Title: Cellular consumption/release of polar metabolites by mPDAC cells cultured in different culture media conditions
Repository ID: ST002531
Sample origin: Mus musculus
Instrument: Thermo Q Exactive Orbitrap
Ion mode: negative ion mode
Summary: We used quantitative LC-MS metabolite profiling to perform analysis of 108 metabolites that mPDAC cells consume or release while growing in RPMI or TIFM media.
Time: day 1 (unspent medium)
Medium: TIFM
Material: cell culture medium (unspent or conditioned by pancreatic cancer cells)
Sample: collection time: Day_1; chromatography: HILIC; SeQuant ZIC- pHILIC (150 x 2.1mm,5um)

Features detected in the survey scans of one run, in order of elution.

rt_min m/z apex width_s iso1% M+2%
2.26 230.999 2.6e5 9 - -
2.26 604.402 5.7e4 11 - -
2.26 255.285 5.1e4 6 - -
2.26 98.837 3.6e4 9 - -
2.26 96.133 2.6e4 9 - -
2.28 244.967 4.0e4 194 - -
2.28 583.350 3.0e4 7 - -
2.28 390.289 2.4e4 13 - -
2.28 201.079 2.1e4 25 - -
2.30 511.224 1.4e5 11 28 -
2.30 255.276 9.8e4 9 - -
2.30 539.256 7.0e4 22 - -
2.30 159.480 6.1e4 6 - -
2.30 336.330 5.8e4 11 - -
2.30 221.084 5.3e4 7 - -
2.30 580.330 4.3e4 11 - -
2.30 455.196 4.3e4 8 - -
2.30 159.536 3.9e4 6 - -
2.30 188.412 3.5e4 8 - -
2.32 143.109 2.3e5 14 - -
2.32 584.362 8.1e4 12 - -
2.32 403.024 6.1e4 11 - -
2.32 199.009 3.5e4 14 - -
2.32 449.314 2.6e4 14 - -
2.32 176.458 2.1e4 8 - -
2.32 780.666 2.0e4 9 - -
2.34 148.954 2.2e5 11 - -
2.34 166.995 5.9e4 8 - -
2.34 305.091 3.9e4 8 - -
2.34 78.919 3.8e4 51 - -
2.34 667.710 3.4e4 9 - -
2.34 778.650 3.1e4 13 - -
2.34 141.093 2.7e4 11 - -
2.36 282.101 3.4e4 11 - -
2.36 185.966 3.1e4 11 - -
2.36 395.755 2.3e4 9 - -
2.38 448.311 1.2e5 15 - -
2.38 242.178 8.8e4 7 - -
2.38 159.473 5.4e4 7 - -
2.38 749.603 3.6e4 11 - -
2.38 225.009 3.3e4 8 - -
2.38 143.036 2.4e4 20 - -
2.38 235.123 2.2e4 12 - -
2.38 93.010 2.1e4 12 - -
2.40 124.003 4.7e4 33 - -
2.40 111.021 4.0e4 26 - -
2.40 662.405 3.7e4 7 - -
2.40 475.272 3.6e4 8 - -
2.40 454.285 2.6e4 11 - -
2.40 340.206 2.5e4 10 - -
2.42 159.086 1.3e5 12 - -
2.42 423.944 4.7e4 12 - -
2.42 152.003 3.3e4 8 - -
2.42 117.057 3.0e4 19 - -
2.42 164.979 3.0e4 8 - -
2.44 334.970 3.2e4 6 - -
2.44 753.684 2.9e4 10 - -
2.44 224.238 1.9e4 6 - -
2.46 129.093 1.3e5 8 - -
2.46 285.128 6.6e4 7 - -
2.46 115.004 4.7e4 7 - -
2.46 171.104 4.3e4 11 - -
2.46 133.993 3.8e4 69 - -
2.46 159.534 2.8e4 12 - -
2.46 151.064 2.3e4 23 - -
2.46 165.021 2.3e4 64 - -
2.48 297.137 2.2e5 8 17 -
2.48 154.089 6.7e4 15 - -
2.48 91.031 3.2e4 18 - -
2.48 85.005 2.8e4 14 - -
2.48 301.124 2.7e4 8 - -
2.50 115.077 1.4e5 7 - -
2.50 190.146 6.7e4 7 - -
2.50 172.072 5.2e4 7 - -
2.50 263.079 4.8e4 8 - -
2.50 192.947 4.4e4 7 - -
2.50 335.101 3.8e4 6 - -
2.50 215.094 2.8e4 17 - -
2.50 372.160 2.7e4 7 - -
2.50 157.088 2.7e4 19 - -
2.50 208.075 2.4e4 7 - -
2.50 168.052 2.4e4 19 - -
2.50 135.077 2.3e4 11 - -
2.50 132.869 2.2e4 17 - -
2.50 213.079 2.1e4 18 - -
2.52 149.062 7.2e4 7 - -
2.52 142.052 3.8e4 10 - -
2.52 226.020 3.6e4 10 - -
2.52 184.063 3.6e4 34 - -
2.52 107.935 2.9e4 10 - -
2.52 132.031 2.9e4 31 - -
2.52 144.963 2.8e4 8 - -
2.52 157.052 2.3e4 26 - -
2.52 165.057 2.2e4 5 - -
2.52 300.123 2.0e4 5 - -
2.54 119.036 2.7e4 7 - -
2.58 145.050 5.5e4 10 - -
2.58 85.013 3.1e4 51 - -
2.58 178.967 2.5e4 29 - -
2.60 94.984 3.9e4 31 - -
2.62 233.069 2.1e5 13 13 -
2.62 170.084 2.3e4 36 - -
2.62 113.025 1.9e4 16 - -
2.64 407.035 1.9e5 13 14 -
2.64 161.047 1.0e5 16 - -
2.64 134.974 2.8e4 46 - -
2.64 130.052 2.4e4 18 - -
2.64 159.031 2.1e4 11 - -
2.64 485.013 1.9e4 19 - -
2.66 213.966 5.8e4 13 - -
2.66 135.046 5.0e4 12 - -
2.66 112.987 3.7e4 18 - -
2.66 203.004 3.7e4 10 - -
2.66 423.922 2.9e4 8 - -
2.66 147.031 2.3e4 30 - -
2.66 164.037 1.9e4 22 - -
2.68 227.131 3.5e4 26 - -
2.68 239.999 3.1e4 17 - -
2.68 146.989 3.1e4 10 - -
2.68 140.073 2.8e4 31 - -
2.70 162.895 5.3e4 13 - -
2.70 120.902 2.7e4 15 - -
2.70 104.005 2.3e4 30 - -
2.70 242.105 2.1e4 35 - -
2.72 116.908 7.9e4 13 - -
2.72 118.905 7.2e4 17 - -
2.72 160.898 5.5e4 16 - -
2.72 114.935 4.9e4 33 - -
2.72 118.928 3.3e4 29 - -
2.72 222.899 2.6e4 8 - -
2.72 242.009 2.5e4 13 - -
2.74 170.998 2.2e5 88 - -
2.74 191.021 1.2e5 39 - -
2.74 179.013 6.9e4 13 - -
2.74 210.933 5.2e4 42 - -
2.74 171.014 4.4e4 13 - -
2.74 187.063 2.4e4 18 - -
2.74 127.012 2.2e4 15 - -
2.74 131.072 2.1e4 16 - -
2.76 174.956 6.6e4 39 - -
2.76 637.887 2.6e4 12 - -
2.76 137.988 2.5e4 53 - -
2.76 224.896 2.3e4 13 - -
2.76 81.046 2.2e4 34 - -
2.76 192.068 2.2e4 13 - -
2.78 208.936 1.2e5 43 - -
2.78 91.023 5.6e4 15 - -
2.80 117.930 1.0e5 86 - -
2.80 154.949 7.5e4 39 - -
2.80 164.048 4.3e4 15 - -
2.80 411.093 3.9e4 36 - -
2.80 94.984 3.3e4 18 - -
2.82 232.927 1.1e5 37 - -
2.82 173.959 1.0e5 39 - -
2.82 398.876 2.0e4 31 - -
2.84 194.941 2.6e4 23 - -
2.84 138.021 2.4e4 10 - -
2.84 313.934 2.2e4 27 - -
2.84 233.926 2.0e4 25 - -
2.86 235.956 1.3e5 33 - -
2.86 86.000 5.3e4 51 - -
2.86 307.122 2.3e4 19 - -
2.86 662.398 1.9e4 23 - -
2.88 105.001 9.8e4 241 - -
2.88 414.879 2.5e4 56 - -
2.90 139.065 6.4e4 17 - -
2.90 310.905 3.3e4 33 - -
2.90 196.912 3.0e4 47 - -
2.90 297.920 2.2e4 51 - -
2.94 96.978 1.3e5 27 - -
2.94 336.901 1.0e5 56 23 -
2.94 77.015 7.6e4 27 - -
2.96 273.885 9.5e4 39 - -
2.96 254.884 5.6e4 39 - -
2.96 423.939 2.5e4 33 - -
2.98 350.864 6.3e4 33 - -
2.98 102.057 6.1e4 40 - -
2.98 270.891 3.2e4 28 - -
2.98 423.929 2.8e4 16 - -
2.98 358.883 2.6e4 33 - -
2.98 104.004 2.2e4 7 - -
3.00 196.905 8.8e4 51 - -
3.00 178.052 3.8e4 15 - -
3.00 335.905 2.8e4 46 - -
3.00 174.964 2.2e4 35 - -
3.00 553.698 1.9e4 8 - -
3.02 199.002 2.9e4 30 - -
3.02 499.153 2.8e4 35 - -
3.02 637.901 2.8e4 16 - -
3.02 176.897 2.1e4 28 - -
3.06 138.989 6.6e4 43 - -
3.06 252.886 5.7e4 34 - -
3.06 115.005 3.3e4 12 - -
3.06 194.057 2.9e4 11 - -
3.08 159.478 3.3e4 25 - -
3.08 351.863 1.9e4 42 - -
3.18 197.105 1.1e5 15 - -
3.18 130.052 2.7e4 8 - -
3.18 553.739 2.1e4 10 - -
3.18 423.937 2.0e4 22 - -
3.22 90.011 1.9e4 30 - -
3.24 163.989 2.0e4 27 - -
3.26 75.003 8.2e4 6 - -
3.26 75.015 8.1e4 5 - -
3.26 662.402 2.1e4 54 - -
3.28 637.883 2.9e4 16 - -
3.28 75.001 2.4e4 13 - -
3.28 75.018 2.0e4 22 - -
3.30 188.988 7.3e4 15 - -
3.30 221.157 2.1e4 62 - -
3.32 124.008 8.5e4 23 - -
3.34 423.929 3.0e4 12 - -
3.34 137.992 2.3e4 13 - -
3.36 141.925 4.8e4 40 - -
3.36 75.004 3.9e4 8 - -
3.36 115.922 3.0e4 34 - -
3.36 553.691 2.2e4 8 - -
3.38 164.985 4.2e4 35 - -
3.38 133.925 3.5e4 18 - -
3.38 94.978 3.4e4 17 - -
3.40 75.011 1.3e5 12 - -
3.40 136.045 3.5e4 11 - -
3.40 104.004 2.3e4 10 - -
3.42 145.985 3.0e4 51 - -
3.42 242.963 2.4e4 51 - -
3.42 116.935 2.2e4 5 - -
3.44 132.924 2.6e5 60 - -
3.44 143.109 1.0e5 22 - -
3.44 392.292 3.2e4 28 - -
3.46 108.997 2.5e5 18 - -
3.46 163.114 1.6e5 25 11 -
3.46 154.089 1.3e5 11 9 -
3.46 75.016 6.4e4 6 - -
3.46 75.002 4.7e4 7 - -
3.46 149.996 4.3e4 82 - -
3.46 336.330 4.1e4 24 - -
3.46 149.062 3.9e4 6 - -
3.48 124.008 1.8e5 11 - -
3.48 115.077 1.1e5 7 - -
3.48 152.004 6.9e4 16 - -
3.48 127.012 5.4e4 13 - -
3.48 239.062 2.2e4 15 - -
3.48 260.131 2.2e4 16 - -
3.48 75.026 2.0e4 22 - -
3.50 372.160 3.6e4 8 - -
3.50 238.111 2.9e4 18 - -
3.52 135.046 1.8e5 5 - -
3.52 164.048 1.4e5 5 20 -
3.52 407.036 1.3e5 7 - -
3.52 307.122 1.3e5 6 - -
3.52 161.047 1.3e5 6 - -
3.52 101.062 7.0e4 6 - -
3.52 192.068 6.0e4 5 - -
3.52 131.072 4.3e4 7 - -
3.52 285.129 3.7e4 6 - -
3.52 137.968 3.6e4 5 - -
3.52 171.068 3.4e4 12 - -
3.52 157.088 3.3e4 7 - -
3.52 143.073 3.0e4 20 - -
3.52 189.079 2.4e4 6 - -
3.52 185.047 2.3e4 6 - -
3.52 185.084 2.2e4 8 - -
3.54 304.081 7.4e4 6 - -
3.54 475.161 7.3e4 5 - -
3.54 133.088 4.2e4 6 - -
3.54 158.084 4.1e4 7 - -
3.54 122.039 3.8e4 5 - -
3.54 157.052 3.6e4 11 - -
3.54 285.075 3.6e4 8 - -
3.54 248.082 3.6e4 13 - -
3.54 215.116 3.3e4 5 - -
3.54 178.967 3.0e4 10 - -
3.54 187.063 2.9e4 7 - -
3.54 149.002 2.9e4 7 - -
3.54 209.047 2.8e4 6 - -
3.54 277.062 2.6e4 7 - -
3.54 103.041 2.6e4 7 - -
3.54 346.092 2.5e4 8 - -
3.54 405.162 2.4e4 5 - -
3.54 123.057 2.3e4 17 - -
3.54 277.095 2.2e4 5 - -
3.54 192.992 2.1e4 6 - -
3.54 235.123 2.1e4 23 - -
3.54 129.078 2.1e4 5 - -
3.54 147.067 2.0e4 5 - -
3.56 178.053 2.7e5 8 9 -
3.56 105.937 2.0e5 5 - -
3.56 162.904 8.9e4 7 - -
3.56 133.993 6.0e4 11 - -
3.56 164.901 4.2e4 10 - -
3.56 194.078 3.7e4 7 - -
3.56 323.010 3.0e4 8 - -
3.56 321.012 2.8e4 6 - -
3.58 142.959 4.8e4 8 - -
3.58 150.067 3.8e4 10 - -
3.58 637.885 3.2e4 25 - -
3.58 479.218 2.4e4 6 - -
3.58 144.956 2.3e4 7 - -
3.58 193.053 2.0e4 14 - -
3.60 194.057 2.5e5 10 - -
3.60 188.037 9.8e4 10 - -
3.60 130.932 5.8e4 13 - -
3.60 159.476 3.2e4 17 - -
3.60 293.109 2.5e4 13 - -
3.60 122.073 2.1e4 13 - -
3.60 339.907 2.1e4 8 - -
3.64 196.869 1.3e5 13 - -
3.64 114.937 1.2e5 13 - -
3.64 214.835 8.9e4 12 - -
3.64 116.935 5.8e4 17 - -
3.64 268.052 5.2e4 11 - -
3.64 169.851 5.1e4 17 - -
3.64 216.832 3.9e4 12 - -
3.64 167.853 3.8e4 16 - -
3.64 207.832 3.1e4 10 - -
3.66 143.917 2.0e5 20 - -
3.66 194.870 1.4e5 13 - -
3.66 107.935 1.3e5 17 - -
3.66 125.901 1.1e5 16 - -
3.66 127.898 1.0e5 20 - -
3.66 298.916 7.8e4 110 - -
3.66 130.932 7.6e4 8 - -
3.66 212.837 7.1e4 13 - -
3.66 205.834 7.1e4 12 - -
3.66 203.836 6.6e4 11 - -
3.66 132.869 4.4e4 19 - -
3.66 132.930 3.4e4 18 - -
3.66 198.867 3.2e4 13 - -
3.66 134.866 2.8e4 14 - -
3.68 195.062 9.1e4 10 - -
3.68 117.057 6.5e4 11 - -
3.68 187.907 3.8e4 20 - -
3.68 423.934 3.2e4 16 - -
3.68 189.042 2.7e4 10 - -
3.68 175.063 2.7e4 14 - -
3.68 136.045 2.6e4 6 - -
3.68 188.417 2.1e4 79 - -
3.68 523.382 2.0e4 62 - -
3.70 263.079 3.0e4 13 - -
3.70 144.917 2.5e4 16 - -
3.70 195.915 2.2e4 10 - -
3.72 76.971 1.2e5 45 - -
3.72 242.015 1.1e5 10 12 -
3.72 206.050 4.6e4 14 - -
3.72 380.866 2.2e4 24 - -
3.74 114.903 3.3e4 21 - -
3.74 398.876 2.2e4 55 - -
3.78 124.992 2.2e5 4 - -
3.78 76.971 1.4e5 7 - -
3.78 166.959 7.3e4 183 - -
3.78 229.041 3.2e4 8 - -
3.80 146.029 5.5e4 11 - -
3.80 75.012 5.3e4 12 - -
3.82 101.025 2.2e5 12 - -
3.82 180.071 3.8e4 13 - -
3.84 176.040 2.3e5 12 10 -
3.84 298.959 1.4e5 10 - -
3.84 75.016 3.2e4 10 - -
3.84 376.937 2.9e4 8 - -
3.84 126.988 2.8e4 10 - -
3.84 637.905 2.6e4 15 - -
3.84 94.990 2.1e4 10 - -
3.84 350.007 2.1e4 15 - -
3.86 125.902 4.4e4 10 - -
3.86 114.021 3.2e4 12 - -
3.86 358.884 3.0e4 21 - -
3.86 167.059 2.6e4 30 - -
3.86 85.005 2.4e4 30 - -
3.88 169.001 2.2e4 12 - -
3.88 300.955 2.1e4 8 - -
3.90 379.147 3.1e4 15 - -
3.90 134.974 2.3e4 42 - -
3.92 357.035 4.6e4 12 - -
3.92 423.927 3.3e4 9 - -
3.94 205.093 3.0e4 18 - -
3.94 327.950 2.4e4 7 - -
3.94 326.191 2.2e4 6 - -
3.96 153.983 1.8e5 13 - -
3.96 277.967 3.6e4 44 - -
3.96 139.078 3.5e4 13 - -
3.96 224.062 2.3e4 13 - -
3.98 76.971 1.3e5 21 - -
4.00 191.058 1.1e5 13 - -
4.00 77.015 6.1e4 82 - -
4.00 159.068 4.9e4 27 - -
4.00 200.097 2.2e4 15 - -
4.04 194.942 2.3e4 72 - -
4.07 138.069 4.1e4 12 - -
4.07 168.068 2.8e4 12 - -
4.07 104.005 2.0e4 23 - -
4.09 147.068 9.5e4 12 - -
4.09 162.962 4.2e4 55 - -
4.09 87.046 3.6e4 29 - -
4.09 337.901 2.8e4 48 - -
4.09 865.178 2.2e4 53 - -
4.09 129.040 2.1e4 11 - -
4.09 133.043 2.0e4 11 - -
4.11 125.901 4.3e4 33 - -
4.11 192.090 4.2e4 15 - -
4.11 138.040 3.3e4 15 - -
